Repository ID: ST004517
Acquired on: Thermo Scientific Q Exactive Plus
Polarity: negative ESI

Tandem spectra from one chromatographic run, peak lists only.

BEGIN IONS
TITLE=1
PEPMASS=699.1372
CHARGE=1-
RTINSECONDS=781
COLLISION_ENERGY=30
61.9882 131
126.0860 84
219.9659 74
335.0480 148
375.0626 113
379.0410 116
384.0153 89
397.9091 85
399.0428 150
406.9439 86
415.0685 88
419.0508 145
435.0818 95
439.0587 156
459.0631 164
476.5692 103
479.0704 185
487.5820 85
499.0776 254
519.0847 102
543.7736 93
549.9927 96
599.1074 101
699.1383 999
END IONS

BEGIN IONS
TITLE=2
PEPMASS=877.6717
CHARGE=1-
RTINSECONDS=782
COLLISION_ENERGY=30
67.9865 111
67.9905 53
484.9614 30
485.3269 999
485.3984 33
486.3308 209
END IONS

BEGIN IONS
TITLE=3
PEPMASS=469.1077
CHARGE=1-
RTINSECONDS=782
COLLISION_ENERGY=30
126.0774 260
241.2178 999
269.3177 252
END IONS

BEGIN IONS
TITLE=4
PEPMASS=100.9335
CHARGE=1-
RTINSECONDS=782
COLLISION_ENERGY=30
60.2051 909
78.6942 999
END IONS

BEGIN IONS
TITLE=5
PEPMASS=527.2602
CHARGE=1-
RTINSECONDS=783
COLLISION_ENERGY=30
51.0323 58
75.0085 40
79.9573 128
80.0469 32
83.9113 37
112.9857 250
113.0243 67
149.0607 64
229.0176 154
236.8264 41
277.2173 50
391.2836 458
459.2724 999
460.2770 66
504.8107 43
END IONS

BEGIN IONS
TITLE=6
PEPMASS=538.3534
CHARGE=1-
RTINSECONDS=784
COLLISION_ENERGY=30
90.9340 14
147.0452 48
164.0716 322
195.8432 14
371.7097 15
372.2921 48
402.3004 18
446.2031 16
464.2175 101
465.2290 15
492.2159 33
493.2112 21
538.3474 999
END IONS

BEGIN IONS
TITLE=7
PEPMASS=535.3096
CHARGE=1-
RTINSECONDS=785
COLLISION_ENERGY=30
96.9598 37
114.8567 7
363.7807 7
473.7102 8
491.3167 41
535.3099 999
END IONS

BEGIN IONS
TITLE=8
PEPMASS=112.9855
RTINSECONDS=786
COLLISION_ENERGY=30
51.9195 188
55.9370 166
63.3152 136
68.1980 999
81.2359 168
97.4354 271
97.4411 497
END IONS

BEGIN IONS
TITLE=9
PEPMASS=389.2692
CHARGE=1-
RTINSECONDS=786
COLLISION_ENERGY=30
389.1652 8
389.1858 7
389.2692 999
389.3749 7
END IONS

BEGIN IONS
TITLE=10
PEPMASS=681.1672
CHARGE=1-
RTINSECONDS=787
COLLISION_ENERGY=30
60.8914 81
133.0949 89
374.7068 105
375.0841 100
385.1549 86
395.0884 84
443.1891 100
447.8364 86
475.1133 94
495.1171 419
515.1243 276
519.1620 82
535.3082 399
681.1588 999
END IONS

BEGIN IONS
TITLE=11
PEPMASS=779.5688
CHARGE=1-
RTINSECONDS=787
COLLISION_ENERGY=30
84.0089 52
113.9534 34
338.1333 36
388.3315 43
389.2696 999
390.2730 149
407.2799 130
669.5964 40
779.5621 104
END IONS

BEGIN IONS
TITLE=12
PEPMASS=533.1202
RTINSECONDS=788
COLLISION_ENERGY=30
93.0766 280
193.1548 271
204.8243 299
221.0215 382
263.0281 437
353.8344 297
354.3655 288
357.2069 359
375.7856 272
382.4521 333
407.0898 999
528.6862 293
533.1208 448
END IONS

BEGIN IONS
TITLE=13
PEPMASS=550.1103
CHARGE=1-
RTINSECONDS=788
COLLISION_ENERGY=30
61.9883 999
END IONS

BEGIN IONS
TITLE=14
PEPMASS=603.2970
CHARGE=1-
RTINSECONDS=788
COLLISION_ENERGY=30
96.9597 31
535.3096 999
536.3132 137
603.2960 413
END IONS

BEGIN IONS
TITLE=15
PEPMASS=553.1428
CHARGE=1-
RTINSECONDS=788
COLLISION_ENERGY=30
60.0786 238
97.1245 206
100.1097 202
166.8945 208
553.1415 999
END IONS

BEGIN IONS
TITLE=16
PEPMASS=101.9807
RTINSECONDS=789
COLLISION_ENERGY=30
55.5803 814
58.9783 874
60.3023 864
88.0480 999
90.0290 939
END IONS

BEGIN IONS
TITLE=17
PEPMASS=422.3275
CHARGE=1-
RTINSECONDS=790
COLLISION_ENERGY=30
78.9589 999
88.9770 62
140.0116 534
152.9963 123
193.0875 122
196.0379 711
225.2224 483
255.2325 178
267.8030 77
310.3251 78
361.2141 138
END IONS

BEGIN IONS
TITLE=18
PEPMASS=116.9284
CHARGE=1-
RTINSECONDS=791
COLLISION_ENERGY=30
52.5572 164
58.2103 166
73.0890 186
96.2041 166
97.4413 999
END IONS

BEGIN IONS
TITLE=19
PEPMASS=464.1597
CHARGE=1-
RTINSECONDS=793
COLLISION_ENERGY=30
84.0090 999
96.9598 163
196.0371 57
267.2325 307
361.1331 199
END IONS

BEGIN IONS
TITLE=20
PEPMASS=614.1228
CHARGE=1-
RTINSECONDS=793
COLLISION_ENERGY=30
61.9883 999
68.0710 175
68.0750 131
83.1060 43
95.9992 55
292.3205 54
477.3105 54
END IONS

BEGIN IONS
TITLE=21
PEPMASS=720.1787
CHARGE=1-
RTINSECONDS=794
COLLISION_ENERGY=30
84.0090 999
395.0884 33
435.1024 40
515.1259 69
535.1313 64
END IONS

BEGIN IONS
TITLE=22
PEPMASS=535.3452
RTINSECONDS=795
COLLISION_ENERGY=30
84.0091 939
96.9598 999
133.8288 350
END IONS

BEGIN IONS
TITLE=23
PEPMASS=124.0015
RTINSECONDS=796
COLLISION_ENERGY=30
68.5959 999
79.8171 230
97.4410 541
END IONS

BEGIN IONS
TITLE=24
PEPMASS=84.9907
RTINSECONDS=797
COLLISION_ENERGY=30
50.5909 999
61.1897 927
END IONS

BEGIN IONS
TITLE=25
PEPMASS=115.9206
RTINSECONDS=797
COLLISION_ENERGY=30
54.4535 150
68.0574 999
71.9648 162
75.8802 137
97.4377 408
97.4435 256
END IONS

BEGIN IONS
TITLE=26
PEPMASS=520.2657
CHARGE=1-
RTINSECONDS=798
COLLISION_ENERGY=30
78.9590 57
196.0378 103
255.2326 999
256.2365 59
452.2775 518
453.2808 41
520.2652 110
END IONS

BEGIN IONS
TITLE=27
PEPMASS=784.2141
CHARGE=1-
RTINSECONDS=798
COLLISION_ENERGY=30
84.0089 999
89.0713 59
104.1021 69
106.0269 58
144.0377 54
265.9074 62
479.1150 75
520.5153 69
579.1372 78
599.1451 85
END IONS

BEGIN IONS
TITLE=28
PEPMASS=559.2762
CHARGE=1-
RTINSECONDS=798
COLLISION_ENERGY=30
78.9589 413
122.0011 42
138.9150 33
140.0117 109
140.8452 33
160.0098 35
161.9940 53
196.0377 999
224.2519 32
234.0152 60
236.0307 364
277.2171 72
280.0210 64
395.4854 41
474.2592 477
509.0739 40
514.3535 47
532.1400 39
END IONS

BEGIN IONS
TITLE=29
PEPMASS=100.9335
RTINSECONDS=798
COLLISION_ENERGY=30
50.3562 945
55.6822 999
END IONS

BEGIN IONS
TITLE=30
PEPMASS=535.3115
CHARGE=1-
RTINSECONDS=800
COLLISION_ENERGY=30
78.9588 14
96.9600 27
234.8713 13
535.3101 999
END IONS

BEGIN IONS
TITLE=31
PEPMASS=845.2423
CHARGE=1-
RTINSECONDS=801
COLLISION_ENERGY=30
67.9324 333
67.9363 999
69.9461 160
93.1259 168
124.0689 173
181.9591 169
424.3985 229
436.0030 181
553.2251 205
END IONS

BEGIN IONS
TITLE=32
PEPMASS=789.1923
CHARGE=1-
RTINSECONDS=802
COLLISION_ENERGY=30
332.9527 468
519.4650 370
539.7461 409
623.1292 999
643.1256 587
772.8429 498
END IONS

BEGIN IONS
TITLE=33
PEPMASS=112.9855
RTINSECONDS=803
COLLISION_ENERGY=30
55.4930 271
62.9994 238
67.9654 999
67.9695 710
84.8298 224
97.4360 539
97.4424 504
111.3599 251
END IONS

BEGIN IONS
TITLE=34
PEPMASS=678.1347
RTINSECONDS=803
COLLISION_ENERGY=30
61.9883 999
78.9590 34
END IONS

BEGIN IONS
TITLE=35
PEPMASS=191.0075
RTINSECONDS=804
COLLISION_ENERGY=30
56.9958 92
58.9589 31
61.9883 43
87.9251 70
102.9486 999
103.9200 38
146.9385 311
END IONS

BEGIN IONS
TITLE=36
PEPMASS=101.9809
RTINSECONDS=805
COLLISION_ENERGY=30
50.4404 918
63.4192 918
70.4185 973
86.9380 816
93.6302 898
97.4394 999
100.3067 777
END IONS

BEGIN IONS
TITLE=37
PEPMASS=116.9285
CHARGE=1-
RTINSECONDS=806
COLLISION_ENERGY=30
52.4116 161
58.2151 182
61.5240 175
92.5491 160
97.4382 999
102.3312 156
110.9907 179
111.4838 149
END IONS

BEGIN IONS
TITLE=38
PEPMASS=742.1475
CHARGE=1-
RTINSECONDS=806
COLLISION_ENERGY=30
61.9883 999
67.9681 46
END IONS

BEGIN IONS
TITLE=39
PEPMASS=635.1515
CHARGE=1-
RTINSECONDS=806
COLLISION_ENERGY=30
84.0089 999
112.1441 321
135.1769 416
171.0753 465
592.3580 443
END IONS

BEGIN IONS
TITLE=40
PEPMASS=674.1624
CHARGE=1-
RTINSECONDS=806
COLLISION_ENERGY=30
57.9755 48
84.0089 999
END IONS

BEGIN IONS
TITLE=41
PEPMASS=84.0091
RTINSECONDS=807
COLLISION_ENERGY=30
58.2354 682
63.0513 662
70.4934 999
END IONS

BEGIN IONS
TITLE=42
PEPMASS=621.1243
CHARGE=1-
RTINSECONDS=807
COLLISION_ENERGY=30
69.0388 999
189.0935 350
341.3781 324
508.2520 323
END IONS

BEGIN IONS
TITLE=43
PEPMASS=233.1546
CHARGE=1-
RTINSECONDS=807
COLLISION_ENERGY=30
97.4415 17
233.1544 999
END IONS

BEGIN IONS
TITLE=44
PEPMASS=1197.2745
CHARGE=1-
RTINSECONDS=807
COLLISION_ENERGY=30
205.1305 967
233.1835 885
280.3214 840
666.7293 999
END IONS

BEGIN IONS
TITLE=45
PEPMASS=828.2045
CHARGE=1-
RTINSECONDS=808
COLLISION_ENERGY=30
84.0090 999
623.1240 56
END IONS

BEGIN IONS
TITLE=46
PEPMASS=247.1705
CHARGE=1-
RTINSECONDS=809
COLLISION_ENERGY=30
97.4394 27
247.1702 999
END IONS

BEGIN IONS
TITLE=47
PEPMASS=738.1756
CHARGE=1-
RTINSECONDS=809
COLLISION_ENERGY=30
84.0090 999
279.2314 36
END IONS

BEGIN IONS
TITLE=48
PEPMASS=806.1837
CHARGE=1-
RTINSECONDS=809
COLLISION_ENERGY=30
61.9883 999
END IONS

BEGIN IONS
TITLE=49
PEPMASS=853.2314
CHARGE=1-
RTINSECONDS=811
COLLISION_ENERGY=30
217.9416 384
483.3561 448
531.5647 436
638.7863 465
687.1359 765
751.3522 449
853.2347 999
END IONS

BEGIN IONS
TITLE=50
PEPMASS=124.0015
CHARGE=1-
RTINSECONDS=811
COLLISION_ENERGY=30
55.7294 999
84.2126 954
END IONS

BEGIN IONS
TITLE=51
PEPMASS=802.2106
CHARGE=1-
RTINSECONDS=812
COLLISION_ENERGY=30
80.0478 42
84.0090 999
120.9656 37
203.1858 31
264.8616 35
540.7751 34
772.3687 45
END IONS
